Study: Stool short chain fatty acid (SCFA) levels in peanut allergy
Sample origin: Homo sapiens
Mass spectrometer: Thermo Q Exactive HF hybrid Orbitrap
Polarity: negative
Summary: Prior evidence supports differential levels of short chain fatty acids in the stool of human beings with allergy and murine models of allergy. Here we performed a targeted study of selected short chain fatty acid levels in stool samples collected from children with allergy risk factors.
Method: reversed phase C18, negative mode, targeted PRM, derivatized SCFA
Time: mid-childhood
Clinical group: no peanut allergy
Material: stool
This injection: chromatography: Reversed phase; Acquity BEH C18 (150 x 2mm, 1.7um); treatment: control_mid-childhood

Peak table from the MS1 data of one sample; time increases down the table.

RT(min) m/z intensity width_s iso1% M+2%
4.84 464.878 6.8e3 2 - -
4.84 180.929 1.2e4 39 - -
4.84 224.902 6.4e3 3 - -
4.84 208.982 6.3e3 2 - -
4.85 187.888 8.9e3 12 - -
4.85 327.001 7.2e3 3 - -
4.85 251.901 6.9e3 2 - -
4.85 168.946 6.7e3 4 - -
4.85 159.981 8.5e3 5 - -
4.85 299.841 8.3e3 16 - -
4.85 207.050 7.4e3 1 - -
4.85 392.846 7.2e3 3 - -
4.85 173.044 7.1e3 3 - -
4.85 460.856 6.6e3 2 - -
4.86 315.109 1.2e4 3 - -
4.86 161.893 7.5e3 5 - -
4.86 191.929 7.3e3 5 - -
4.86 423.842 1.0e4 7 - -
4.86 213.037 7.0e3 4 - -
4.87 168.947 9.3e3 5 - -
4.87 340.876 8.2e3 10 - -
4.87 238.880 7.2e3 1 - -
4.87 189.029 6.6e3 2 - -
4.87 273.923 8.4e3 3 - -
4.87 226.899 8.0e3 2 - -
4.87 257.048 7.7e3 9 - -
4.87 301.934 7.6e3 16 - -
4.87 172.829 6.9e3 4 - -
4.87 171.019 8.3e3 2 - -
4.87 271.907 7.4e3 2 - -
4.87 312.935 7.2e3 3 - -
4.87 452.871 7.1e3 7 - -
4.88 284.906 9.1e3 3 - -
4.88 269.906 8.0e3 11 - -
4.88 273.884 6.3e3 4 - -
4.88 350.923 7.5e3 5 - -
4.88 274.960 7.2e3 6 - -
4.89 189.076 9.0e3 13 - -
4.89 159.981 6.5e3 2 - -
4.90 254.905 9.1e3 17 - -
4.90 462.878 7.2e3 3 - -
4.90 445.854 6.4e3 2 - -
4.90 314.923 8.6e3 20 - -
4.90 227.092 7.9e3 12 - -
4.90 164.894 7.0e3 3 - -
4.91 191.930 1.0e4 8 - -
4.91 222.919 8.4e3 13 - -
4.91 273.098 8.2e3 9 - -
4.91 184.889 7.7e3 3 - -
4.91 183.913 6.9e3 2 - -
4.91 211.830 6.9e3 4 - -
4.91 207.877 6.3e3 7 - -
4.91 169.049 1.2e4 51 - -
4.91 187.060 9.5e3 40 - -
4.91 341.905 7.2e3 6 - -
4.91 420.859 6.5e3 3 - -
4.91 423.842 8.0e3 3 - -
4.91 246.923 7.8e3 12 - -
4.91 164.034 7.7e3 4 - -
4.92 204.966 7.5e3 8 - -
4.93 460.856 7.5e3 3 - -
4.93 405.876 7.2e3 8 - -
4.93 231.853 6.8e3 3 - -
4.93 295.104 1.0e4 4 - -
4.93 373.904 8.9e3 15 - -
4.93 178.878 7.1e3 2 - -
4.93 242.899 6.8e3 3 - -
4.94 388.873 9.2e3 23 - -
4.94 433.836 8.5e3 21 - -
4.94 317.921 7.6e3 8 - -
4.94 324.942 6.5e3 3 - -
4.94 336.131 1.4e4 3 - -
4.94 152.882 8.0e3 4 - -
4.94 168.947 7.7e3 4 - -
4.94 367.906 6.5e3 4 - -
4.95 247.889 9.2e3 5 - -
4.95 231.871 6.8e3 3 - -
4.95 269.906 6.5e3 2 - -
4.95 208.916 6.5e3 6 - -
4.95 273.923 7.4e3 8 - -
4.95 221.842 7.2e3 4 - -
4.95 195.906 6.3e3 1 - -
4.96 231.087 6.5e3 2 - -
4.96 240.886 6.3e3 2 - -
4.96 288.914 8.8e3 3 - -
4.96 186.911 8.6e3 22 - -
4.96 308.911 8.4e3 12 - -
4.97 320.870 6.4e3 2 - -
4.97 199.001 6.8e3 3 - -
4.97 270.055 9.1e3 3 - -
4.97 184.889 7.4e3 11 - -
4.97 166.960 6.5e3 3 - -
4.98 312.875 8.5e3 6 - -
4.98 332.916 7.8e3 13 - -
4.98 191.930 7.8e3 1 - -
4.98 172.829 6.5e3 1 - -
4.99 239.934 8.0e3 11 - -
4.99 152.924 6.6e3 6 - -
4.99 462.878 7.9e3 6 - -
4.99 390.891 6.7e3 3 - -
